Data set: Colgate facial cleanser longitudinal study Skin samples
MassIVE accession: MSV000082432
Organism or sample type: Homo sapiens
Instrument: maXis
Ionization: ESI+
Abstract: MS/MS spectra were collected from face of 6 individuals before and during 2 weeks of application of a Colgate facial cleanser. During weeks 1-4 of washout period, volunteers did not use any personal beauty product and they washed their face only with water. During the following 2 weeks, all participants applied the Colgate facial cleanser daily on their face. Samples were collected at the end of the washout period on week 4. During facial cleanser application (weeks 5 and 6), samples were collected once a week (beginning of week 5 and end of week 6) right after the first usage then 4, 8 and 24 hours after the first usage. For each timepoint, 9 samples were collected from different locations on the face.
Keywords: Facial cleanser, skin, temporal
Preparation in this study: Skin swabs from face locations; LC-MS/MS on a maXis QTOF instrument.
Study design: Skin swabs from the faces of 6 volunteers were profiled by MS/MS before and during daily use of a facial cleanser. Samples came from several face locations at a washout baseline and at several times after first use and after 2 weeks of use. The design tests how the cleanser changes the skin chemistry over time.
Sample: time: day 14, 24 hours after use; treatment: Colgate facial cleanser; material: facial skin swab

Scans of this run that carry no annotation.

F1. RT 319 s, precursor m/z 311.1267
strong (>30%): 293.212 311.129
medium (5-30%): 189.136 194.149 201.169 207.108 213.153 228.115 246.228 247.251 265.217 267.247 271.266 271.286 274.105 279.228 291.186 294.212

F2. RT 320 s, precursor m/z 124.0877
strong (>30%): 124.087
medium (5-30%): 123.094 123.964 124.044

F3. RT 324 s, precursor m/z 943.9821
strong (>30%): 280.894 281.074 288.158 294.176 337.104 368.102 373.298 385.312 389.048 393.194 416.239 499.292 506.109 532.017 632.269 651.211 693.384 860.141

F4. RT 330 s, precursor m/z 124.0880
strong (>30%): 124.088
medium (5-30%): 123.963

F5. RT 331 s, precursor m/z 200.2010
strong (>30%): 200.198
medium (5-30%): 128.948 139.083

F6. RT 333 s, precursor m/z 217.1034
strong (>30%): 217.105
medium (5-30%): 187.926 197.007
weak (<5%): 84.905

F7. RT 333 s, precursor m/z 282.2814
strong (>30%): 282.280
medium (5-30%): 95.085 111.118 118.966 121.105 134.105 187.106 193.164 243.056 245.176 252.267 252.284 253.257 264.265 265.140 265.211
weak (<5%): 109.066 167.146

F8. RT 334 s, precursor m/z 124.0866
strong (>30%): 124.089
medium (5-30%): 124.041

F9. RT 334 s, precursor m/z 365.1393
strong (>30%): 87.042 100.084 174.006 175.104 209.134 211.093 249.150 257.071 281.190 285.271 292.067 306.199 345.216 346.248 363.240 363.326
medium (5-30%): 274.269 348.252

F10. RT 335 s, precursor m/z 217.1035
strong (>30%): 217.101
medium (5-30%): 173.076 199.163

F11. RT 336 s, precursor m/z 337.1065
strong (>30%): 337.107
medium (5-30%): 335.227
weak (<5%): 85.026 105.071 125.057 195.139 201.130 273.184 277.182 278.197 279.198 291.238 293.173 297.147 314.862 317.228 335.064 335.153

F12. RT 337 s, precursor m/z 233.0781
strong (>30%): 233.076
medium (5-30%): 204.995 206.160 217.156 227.116

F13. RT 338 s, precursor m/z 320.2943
strong (>30%): 320.297
medium (5-30%): 163.151 177.124 197.137 257.191 273.186 280.198 299.140 301.207 317.277
weak (<5%): 116.123 317.320

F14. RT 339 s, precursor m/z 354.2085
strong (>30%): 91.054 313.186 331.191
medium (5-30%): 163.074 183.144 187.151 193.117 199.041 235.144 291.200 299.205 313.228 313.348 313.380 314.183 319.244 332.194 354.207

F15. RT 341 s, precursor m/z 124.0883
strong (>30%): 124.088
medium (5-30%): 123.081 124.036

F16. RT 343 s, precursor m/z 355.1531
strong (>30%): 259.222 313.182 331.198 337.222 355.156
medium (5-30%): 114.061 165.127 167.104 229.119 275.164 275.196 289.254 294.193 311.208 332.187 333.197 335.204 353.078

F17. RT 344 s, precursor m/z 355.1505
strong (>30%): 355.153
medium (5-30%): 95.085 107.050 125.055 131.089 139.075 142.933 199.050 218.149 227.169 265.139 293.208 313.178 315.169 321.242 331.188 337.258 339.219

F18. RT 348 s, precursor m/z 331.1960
strong (>30%): 137.099 149.064
medium (5-30%): 149.164 163.149 165.884 189.105 209.119 238.167 272.864 313.252 323.150 329.188 329.343

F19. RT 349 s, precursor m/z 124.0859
strong (>30%): 124.088
medium (5-30%): 124.043

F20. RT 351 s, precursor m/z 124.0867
strong (>30%): 124.090
weak (<5%): 82.346 103.501

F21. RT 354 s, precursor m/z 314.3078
strong (>30%): 105.034 149.062 150.063 278.281 296.296
medium (5-30%): 137.094 180.098 211.856 256.262 261.220 267.295 268.252 277.183 278.217 279.231 296.230 297.208 297.301

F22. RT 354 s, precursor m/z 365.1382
strong (>30%): 320.293 321.294 365.134
medium (5-30%): 117.089 174.844 211.096 264.991 282.333 286.189 293.108 305.135 337.217 345.231 363.245

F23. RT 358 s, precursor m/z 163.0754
strong (>30%): 105.038 163.077

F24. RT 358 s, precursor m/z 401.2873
strong (>30%): 296.294 401.283
medium (5-30%): 260.045 297.295 320.288 359.183 399.360
weak (<5%): 151.102 163.075 265.057 311.257 319.281 367.240

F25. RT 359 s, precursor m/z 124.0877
strong (>30%): 124.087
medium (5-30%): 123.056 123.089 124.412

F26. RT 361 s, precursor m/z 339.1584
strong (>30%): 339.162
medium (5-30%): 107.083 137.134 142.936 147.119 149.098 161.133 165.097 185.025 217.152 239.177 256.177 275.157 275.198 293.219 309.206 321.249 337.107

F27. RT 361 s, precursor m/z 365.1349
strong (>30%): 320.301 363.305 365.140
medium (5-30%): 99.043 106.036 126.024 175.114 175.156 191.062 195.120 244.224 248.798 248.907 306.277 346.138 362.434

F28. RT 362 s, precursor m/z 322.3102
strong (>30%): 322.309
medium (5-30%): 202.105 275.195 278.214 299.921
weak (<5%): 163.114 249.147

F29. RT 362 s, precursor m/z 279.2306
strong (>30%): 279.234
medium (5-30%): 95.086 121.099 123.121 149.126 161.091 179.145 179.175 181.132 197.151 220.178 221.115 223.172 235.026 243.205 261.186

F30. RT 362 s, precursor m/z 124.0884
strong (>30%): 124.088
medium (5-30%): 123.089 123.955 124.038

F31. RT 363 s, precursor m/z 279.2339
strong (>30%): 95.083 107.091 121.104 153.125 167.111 181.165 195.139 205.191 209.124 219.174 233.137 236.199 239.123 243.221 260.202 261.188 263.237
medium (5-30%): 134.179

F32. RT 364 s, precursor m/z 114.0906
strong (>30%): 114.088

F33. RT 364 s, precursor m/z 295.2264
strong (>30%): 179.141 295.223
medium (5-30%): 93.068 115.078 135.112 155.102 160.119 173.134 181.105 213.161 223.128 235.169 254.135 255.237 277.216 279.228 293.201 293.226

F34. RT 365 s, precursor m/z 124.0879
strong (>30%): 124.087
medium (5-30%): 124.038 124.119

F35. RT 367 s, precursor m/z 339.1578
strong (>30%): 296.293 337.104 339.162
medium (5-30%): 97.101 139.071 148.125 149.093 221.160 265.178 275.202 297.297 299.155 321.236 337.219

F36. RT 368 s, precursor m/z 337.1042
strong (>30%): 337.108
medium (5-30%): 93.066 105.033 119.086 177.142 196.099 287.072 299.046 302.218 317.200 335.224
weak (<5%): 138.959

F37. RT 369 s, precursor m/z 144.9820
strong (>30%): 121.965 144.981
medium (5-30%): 103.954

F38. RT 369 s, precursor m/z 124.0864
strong (>30%): 124.088
medium (5-30%): 123.080 123.946 124.042 124.155

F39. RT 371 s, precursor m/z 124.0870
strong (>30%): 124.087
medium (5-30%): 123.962

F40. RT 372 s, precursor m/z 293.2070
strong (>30%): 277.216
medium (5-30%): 107.085 110.870 177.172 179.142 219.173 256.226

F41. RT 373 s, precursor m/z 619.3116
strong (>30%): 619.310
medium (5-30%): 499.363
weak (<5%): 161.096 194.121 221.086 265.116 307.179 321.246 337.240 365.151 366.125 500.355 513.813 539.353 539.413 541.395 573.355 617.356

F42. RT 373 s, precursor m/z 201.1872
strong (>30%): 97.100

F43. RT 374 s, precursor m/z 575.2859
strong (>30%): 575.287
medium (5-30%): 123.079 147.121 163.110 174.103 177.114 181.109 228.906 305.221 327.208 411.209 458.741 472.338 495.388 496.405 556.439 572.378 573.414

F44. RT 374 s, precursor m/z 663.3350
strong (>30%): 663.337
medium (5-30%): 543.387
weak (<5%): 139.112 151.075 174.995 175.072 192.143 239.087 255.148 284.125 335.187 337.100 349.240 365.152 365.262 389.255 544.391 660.402

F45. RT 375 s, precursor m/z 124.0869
strong (>30%): 124.087
medium (5-30%): 112.056

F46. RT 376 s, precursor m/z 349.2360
strong (>30%): 349.233
medium (5-30%): 209.122 331.266 347.216
weak (<5%): 325.174

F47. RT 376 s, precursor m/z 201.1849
strong (>30%): 89.057 96.091 103.075 109.104 117.089 159.927 163.143 173.152 179.983 183.177

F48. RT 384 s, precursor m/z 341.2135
strong (>30%): 91.054 219.213 225.104 297.229 308.267 323.184 339.251
medium (5-30%): 121.099 135.114 157.025 163.071 172.012 197.043 199.040 240.233 283.112 293.253 324.279

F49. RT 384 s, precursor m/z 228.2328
strong (>30%): 228.235
medium (5-30%): 101.091 123.081 153.092 210.197

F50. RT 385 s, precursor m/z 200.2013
strong (>30%): 200.201
medium (5-30%): 190.999

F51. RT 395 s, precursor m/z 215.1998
strong (>30%): 215.203
medium (5-30%): 94.075 101.060 123.115 131.101 131.930 135.104

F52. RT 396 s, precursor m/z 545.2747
strong (>30%): 465.381 545.271
medium (5-30%): 119.080 161.090 177.113 181.127 189.158 199.154 201.162 217.154 267.159 268.162 271.173 271.261 337.105 390.257 412.260 466.370

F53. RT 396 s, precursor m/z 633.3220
strong (>30%): 633.325
medium (5-30%): 513.372
weak (<5%): 89.056 125.092 243.161 257.154 283.183 293.204 319.227 328.130 387.238 414.236 430.296 459.310 489.277 514.369 553.415 612.324

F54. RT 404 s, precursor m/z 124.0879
strong (>30%): 124.037 124.087
medium (5-30%): 123.964

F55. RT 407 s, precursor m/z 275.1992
strong (>30%): 275.196
medium (5-30%): 123.083 135.120 181.154

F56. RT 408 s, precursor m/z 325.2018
strong (>30%): 325.199
medium (5-30%): 123.114 185.108 209.015 265.135 265.258 271.087 279.266 323.202 323.246 323.308
weak (<5%): 275.153 282.950

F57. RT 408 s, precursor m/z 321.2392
strong (>30%): 321.234
medium (5-30%): 109.095 183.131 189.165 237.131 275.199 281.254 319.145
weak (<5%): 217.146

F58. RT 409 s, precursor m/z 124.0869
strong (>30%): 124.088
medium (5-30%): 107.062

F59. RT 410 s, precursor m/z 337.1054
strong (>30%): 337.108
medium (5-30%): 91.049 127.119 293.215 321.243
weak (<5%): 95.089 192.140 217.043 217.146 239.180 241.193 247.205 275.052 290.212 301.290 320.297 335.220 335.246

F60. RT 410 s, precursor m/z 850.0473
strong (>30%): 808.006 850.051
medium (5-30%): 212.924 320.920 451.950 515.271 526.334 563.971 635.973 675.986 676.972 808.997
weak (<5%): 177.121 233.957 293.110 481.279 627.979 847.516

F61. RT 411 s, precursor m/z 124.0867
strong (>30%): 124.088
medium (5-30%): 81.067

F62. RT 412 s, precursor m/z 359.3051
strong (>30%): 117.058 150.135 175.148 179.186 185.081 185.131 191.108 227.123 227.206 233.118 234.239 294.208 299.262 301.286 316.297 340.292 357.260 357.294

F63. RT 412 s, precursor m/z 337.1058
strong (>30%): 337.105
medium (5-30%): 187.149 271.137 293.213 321.238 335.239
weak (<5%): 94.045 150.130 151.114 164.104 207.758 254.243 273.177 276.229 278.211 335.143

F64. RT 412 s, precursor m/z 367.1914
strong (>30%): 365.134 367.191
medium (5-30%): 82.023 123.042 129.055 164.953 180.109 200.100 290.308 295.152 324.333 351.311 365.272
weak (<5%): 142.924 241.207 315.180

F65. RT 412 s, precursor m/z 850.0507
strong (>30%): 808.013 850.040
medium (5-30%): 178.139 245.931 319.938 411.232 414.320 473.329 515.244 529.312 675.979 744.512 809.023 810.004 847.511
weak (<5%): 239.146 452.949 462.988

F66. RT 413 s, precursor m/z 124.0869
strong (>30%): 124.085
medium (5-30%): 121.971

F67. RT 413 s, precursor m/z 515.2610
strong (>30%): 515.264
medium (5-30%): 513.358
weak (<5%): 95.087 109.105 130.091 143.110 181.083 181.158 198.090 239.155 277.147 395.316 397.273 411.318 435.303 435.382 453.345 496.274

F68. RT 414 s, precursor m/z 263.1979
strong (>30%): 139.109 222.156 245.216

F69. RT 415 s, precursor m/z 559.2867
strong (>30%): 559.284
weak (<5%): 109.026 135.124 149.135 183.075 238.068 249.053 275.122 279.133 281.140 283.144 438.320 455.336 511.259 515.284 517.370 525.331 556.330

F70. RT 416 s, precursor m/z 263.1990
strong (>30%): 263.199
medium (5-30%): 245.136

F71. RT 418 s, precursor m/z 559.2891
strong (>30%): 559.287
medium (5-30%): 392.282 479.342 479.408
weak (<5%): 133.081 221.143 227.198 239.144 247.142 257.007 329.216 364.120 439.330 465.341 476.198 480.391 557.334 557.383

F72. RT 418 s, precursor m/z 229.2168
strong (>30%): 229.219
medium (5-30%): 89.056 103.072 153.090 187.178 204.960 211.093

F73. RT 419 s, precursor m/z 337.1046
strong (>30%): 337.103
medium (5-30%): 123.118 193.124 291.193
weak (<5%): 81.950 133.097 169.129 188.030 195.127 205.155 246.135 259.201 277.171 295.176 321.254 335.222 335.255 335.302

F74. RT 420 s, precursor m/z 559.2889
strong (>30%): 559.287
weak (<5%): 90.061 91.054 133.084 177.110 286.277 300.190 303.196 319.182 347.255 439.344 440.348 443.232 455.331 471.299 479.384 480.392 557.300
